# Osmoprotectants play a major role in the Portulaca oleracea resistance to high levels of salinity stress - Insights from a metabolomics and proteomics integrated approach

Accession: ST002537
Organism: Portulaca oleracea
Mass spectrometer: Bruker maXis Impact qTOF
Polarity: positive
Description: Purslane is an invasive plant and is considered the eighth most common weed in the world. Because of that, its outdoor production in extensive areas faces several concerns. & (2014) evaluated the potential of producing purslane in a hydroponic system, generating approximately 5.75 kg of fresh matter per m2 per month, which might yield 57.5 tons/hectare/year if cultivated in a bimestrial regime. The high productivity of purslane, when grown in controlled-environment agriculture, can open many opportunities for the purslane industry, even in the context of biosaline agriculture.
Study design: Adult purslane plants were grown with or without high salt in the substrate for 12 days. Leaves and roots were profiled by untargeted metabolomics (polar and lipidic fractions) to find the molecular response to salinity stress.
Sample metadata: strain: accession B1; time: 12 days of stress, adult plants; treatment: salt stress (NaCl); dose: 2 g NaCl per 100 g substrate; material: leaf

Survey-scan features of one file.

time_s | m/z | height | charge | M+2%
57 | 727.350 | 1.1e3 | - | -
57 | 625.223 | 1.1e3 | - | -
57 | 445.147 | 1.1e3 | - | -
57 | 561.174 | 1.1e3 | - | -
57 | 697.338 | 1.1e3 | - | -
57 | 361.087 | 1.0e3 | - | -
57 | 503.190 | 1.0e3 | - | -
57 | 406.208 | 1.5e3 | - | -
57 | 461.121 | 1.3e3 | - | -
57 | 509.849 | 1.3e3 | - | -
57 | 713.319 | 1.2e3 | - | -
57 | 743.331 | 1.1e3 | - | -
57 | 692.381 | 1.1e3 | - | -
57 | 693.274 | 1.0e3 | - | -
57 | 397.272 | 9.2e2 | - | -
57 | 1259.943 | 8.5e2 | - | -
58 | 711.301 | 1.5e3 | - | -
58 | 337.090 | 1.1e3 | - | -
58 | 858.995 | 1.1e3 | 2 | -
58 | 369.096 | 1.0e3 | - | -
58 | 474.830 | 1.0e3 | - | -
58 | 467.874 | 9.7e2 | - | -
58 | 409.272 | 8.9e2 | - | -
58 | 401.113 | 1.4e3 | - | -
58 | 859.246 | 1.4e3 | - | -
58 | 363.106 | 1.3e3 | - | -
58 | 373.182 | 1.3e3 | - | -
58 | 347.135 | 1.1e3 | - | -
58 | 451.136 | 9.6e2 | - | -
58 | 336.931 | 9.5e2 | - | -
58 | 476.305 | 9.0e2 | - | -
59 | 362.099 | 1.3e3 | - | -
59 | 385.129 | 1.2e3 | - | -
59 | 455.205 | 1.1e3 | - | -
59 | 383.168 | 8.5e2 | - | -
59 | 486.306 | 1.2e3 | - | -
59 | 432.279 | 1.1e3 | - | -
59 | 371.227 | 1.1e3 | - | -
59 | 331.129 | 1.1e3 | - | -
59 | 488.284 | 1.1e3 | - | -
